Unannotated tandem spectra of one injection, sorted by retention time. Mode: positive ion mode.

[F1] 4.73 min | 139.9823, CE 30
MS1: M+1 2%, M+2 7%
strong (>30%): 68.5454 97.4233 116.9661 139.9822
medium (5-30%): 95.1130

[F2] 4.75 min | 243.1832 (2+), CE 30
strong (>30%): 102.0913 123.1168 243.1833 302.1964
medium (5-30%): 62.0607 81.0701 303.1992
weak (<5%): 57.0705 83.6855 84.0804 86.0969 95.6309 99.9437 103.0945 128.1070 189.4325 191.0828 215.5939 216.5943 251.9184

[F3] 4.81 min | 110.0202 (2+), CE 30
strong (>30%): 51.2832 59.7875 61.6873 83.9290 118.0383 133.5734 138.0639

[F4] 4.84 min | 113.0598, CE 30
strong (>30%): 52.9483 53.7800 55.0624 64.2501 73.7472 87.3769

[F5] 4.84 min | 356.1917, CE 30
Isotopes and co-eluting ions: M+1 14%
strong (>30%): 91.0573 356.1885
medium (5-30%): 70.0657 73.0475 86.0968 103.0391 180.0164 187.2171 194.9996 282.7137 286.0097 293.1237 300.8140

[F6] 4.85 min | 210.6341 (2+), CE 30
strong (>30%): 164.6286 187.6312
medium (5-30%): 96.0446 108.0447 137.0709 156.1154 156.6171 165.0659 165.1306 175.0505 188.1320 193.0972
weak (<5%): 69.0703 70.0654 72.0813 76.2564 84.0811 84.5941 86.0967 87.0440 104.3452 120.0445 122.0967 128.0836 135.0553 141.1024 147.0553 157.1230 164.1071 165.1022 165.6340 181.0606 193.0607 208.1446 245.1757 299.2241

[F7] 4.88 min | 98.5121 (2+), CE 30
strong (>30%): 68.4727 81.0702 87.0042
medium (5-30%): 55.0550 56.0502 56.9431 57.0341 57.9355 65.3386 65.4233 66.2280 70.0658 71.0499 72.9377 77.3779 77.9990 79.0548 88.0043 90.9481 96.0095 97.0095 98.5118 113.9640 115.9642 116.9945 131.9747 143.6039 157.6252 179.3948

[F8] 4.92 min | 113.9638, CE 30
strong (>30%): 68.1680 97.4278
medium (5-30%): 91.6612 103.3348

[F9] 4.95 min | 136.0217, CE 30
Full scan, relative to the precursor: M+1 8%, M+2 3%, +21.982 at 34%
strong (>30%): 51.1005 56.3883 61.5286 69.2118 69.7677 93.8471 97.0299 97.4236 136.0216

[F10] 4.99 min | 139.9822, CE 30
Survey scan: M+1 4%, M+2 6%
strong (>30%): 68.5201 97.4228 116.9658 139.9823
medium (5-30%): 51.8552 92.8192 122.6291 124.4101

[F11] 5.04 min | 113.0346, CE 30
strong (>30%): 68.7611 97.4260
medium (5-30%): 62.8546 88.1081

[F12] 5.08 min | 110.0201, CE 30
strong (>30%): 51.7660 55.0999 58.8902 65.4163 70.0290 71.3821 81.4026 99.3313

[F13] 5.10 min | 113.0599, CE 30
strong (>30%): 68.1833 97.4246
medium (5-30%): 90.8055 108.2778

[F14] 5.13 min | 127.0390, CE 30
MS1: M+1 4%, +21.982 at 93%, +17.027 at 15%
strong (>30%): 51.7684 53.3504 71.1414 108.6094 118.3261

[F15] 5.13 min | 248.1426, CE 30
strong (>30%): 60.0814 147.0636 189.0740
medium (5-30%): 61.0848 145.0844 146.0601 188.0707
weak (<5%): 118.0653 119.0686 144.0811 171.0636 190.0768 219.1130

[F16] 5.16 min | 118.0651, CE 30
strong (>30%): 91.6296

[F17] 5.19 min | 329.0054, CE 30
strong (>30%): 279.0977
medium (5-30%): 98.9842 150.0790 176.0944 187.0865 189.1021 205.0973 207.0767 211.0714 226.0948 233.0921 235.1077 253.1184 265.1182 283.1292 299.1239
weak (<5%): 89.0598 149.0708 151.0867 160.0757 161.0707 163.0862 164.0945 174.9919 181.0606 194.0681 195.0765 196.0842 207.1126 215.0818 219.1129 221.0916 247.1080 251.1023 280.1009 311.1237

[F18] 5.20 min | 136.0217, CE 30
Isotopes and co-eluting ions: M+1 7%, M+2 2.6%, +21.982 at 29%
strong (>30%): 55.6907 63.8610 67.7215 67.8569 69.4404 97.4223 125.8037 136.0212

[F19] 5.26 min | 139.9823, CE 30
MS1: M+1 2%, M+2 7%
strong (>30%): 69.1035 116.9663 139.9822
medium (5-30%): 54.0557

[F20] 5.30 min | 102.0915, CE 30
strong (>30%): 73.9423

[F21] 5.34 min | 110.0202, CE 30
strong (>30%): 60.4187 97.4227

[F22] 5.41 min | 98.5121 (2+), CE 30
strong (>30%): 81.0701
medium (5-30%): 55.0550 56.0501 57.9355 70.0155 70.0656 71.0497 72.9377 79.0547 87.0043 90.9480 97.0097 98.5122 113.9639 131.9741
weak (<5%): 53.0393 54.9931 115.8004 156.9605 164.3608

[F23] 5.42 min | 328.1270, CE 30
strong (>30%): 279.0974
medium (5-30%): 150.0788 176.0943 187.0864 189.1021 196.0842 205.0971 207.0765 211.0712 226.0948 233.0920 235.1077 253.1182 265.1181 283.1287 299.1237
weak (<5%): 89.0598 122.0599 149.0709 151.0866 160.0756 161.0710 163.0865 164.0943 175.0864 177.1016 181.0606 194.0681 195.0762 207.1125 215.0816 219.1128 221.0922 247.1077 251.1025 311.1236

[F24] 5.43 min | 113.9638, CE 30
strong (>30%): 68.2287 97.4249
medium (5-30%): 60.0082 73.2022

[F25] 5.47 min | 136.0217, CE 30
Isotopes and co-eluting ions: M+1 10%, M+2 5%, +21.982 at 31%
strong (>30%): 69.4403 82.1903 97.4258 117.0661 136.0217

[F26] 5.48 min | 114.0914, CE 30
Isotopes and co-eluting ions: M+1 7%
strong (>30%): 78.8828

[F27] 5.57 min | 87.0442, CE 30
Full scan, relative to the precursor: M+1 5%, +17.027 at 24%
strong (>30%): 70.0656
medium (5-30%): 53.0393 71.0497 87.0442
weak (<5%): 59.0497

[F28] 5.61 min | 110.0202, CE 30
strong (>30%): 67.7435 68.5937 94.6451 97.4228 97.4282

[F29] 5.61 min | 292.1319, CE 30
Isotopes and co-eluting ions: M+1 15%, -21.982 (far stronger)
strong (>30%): 292.1319
medium (5-30%): 123.0528 275.1048
weak (<5%): 86.0965 152.0321

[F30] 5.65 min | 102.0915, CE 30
strong (>30%): 68.3480 97.4264
medium (5-30%): 86.6545

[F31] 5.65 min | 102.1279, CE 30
strong (>30%): 70.8783

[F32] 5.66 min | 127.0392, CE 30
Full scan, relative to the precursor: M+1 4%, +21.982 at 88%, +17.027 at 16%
strong (>30%): 68.9730 75.4812 95.7807 97.4268
medium (5-30%): 51.6034 62.7121 97.7091 110.5031 116.8493

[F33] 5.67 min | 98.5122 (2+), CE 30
strong (>30%): 81.0703 87.0041
medium (5-30%): 53.0393 53.3307 55.0548 57.9355 68.7504 70.0659 72.9377 79.0548 88.0044 90.9475 94.1821 96.6240 97.0100 98.5121 106.2155 108.3486 113.9638 115.9641 123.6680 131.9745 193.3653

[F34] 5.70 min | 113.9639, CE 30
strong (>30%): 50.5232 59.5541 75.4069 75.7058 88.0933 93.1841

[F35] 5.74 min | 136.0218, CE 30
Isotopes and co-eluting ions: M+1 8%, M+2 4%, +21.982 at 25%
strong (>30%): 52.8755 55.5193 64.9192 69.9783 88.6823 121.1721 123.5486 125.2838 136.0216

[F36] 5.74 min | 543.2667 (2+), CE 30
strong (>30%): 110.0714 279.1343 807.4003
medium (5-30%): 195.0883 280.1380 336.2036 708.3281 808.4058
weak (<5%): 79.2611 83.0606 89.7113 122.0710 138.9558 146.5288 164.1185 171.1485 182.0820 237.1348 306.1193 318.1927 318.6222 324.1310 439.1593 581.2679 592.9810 609.2626 620.7957 637.2928 680.3329 709.3294 779.3981 807.5499

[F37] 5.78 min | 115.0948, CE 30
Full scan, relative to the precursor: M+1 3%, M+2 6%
strong (>30%): 68.0909 68.0951 97.4215 97.4273
medium (5-30%): 51.6967 54.0302 55.8767 61.6116 67.5316 84.8612 88.6690

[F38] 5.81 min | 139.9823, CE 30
strong (>30%): 70.5986 116.9663 139.9823
medium (5-30%): 61.8771 75.6603 97.4266

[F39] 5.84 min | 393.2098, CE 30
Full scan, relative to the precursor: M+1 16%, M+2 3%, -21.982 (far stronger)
strong (>30%): 393.2099
weak (<5%): 70.0656 71.0864 86.0967 120.0813 149.0237 150.0269 151.0282 154.8805 275.0278

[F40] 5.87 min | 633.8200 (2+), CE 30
strong (>30%): 187.1078
medium (5-30%): 110.0713 159.0767 183.1496 187.0716 188.1122 288.1570 300.1560 371.1935 540.7881 615.8073 633.8217 896.4454 967.4834 1062.5099 1080.5365 1081.5237
weak (<5%): 94.6479 94.7043 99.0548 114.8875 141.0661 155.5483 157.1346 185.1295 192.9556 197.1022 211.1433 354.0514 356.9209 383.1666 585.3275 598.6265 897.4606 1063.5161

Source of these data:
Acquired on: Thermo Scientific Q Exactive Plus
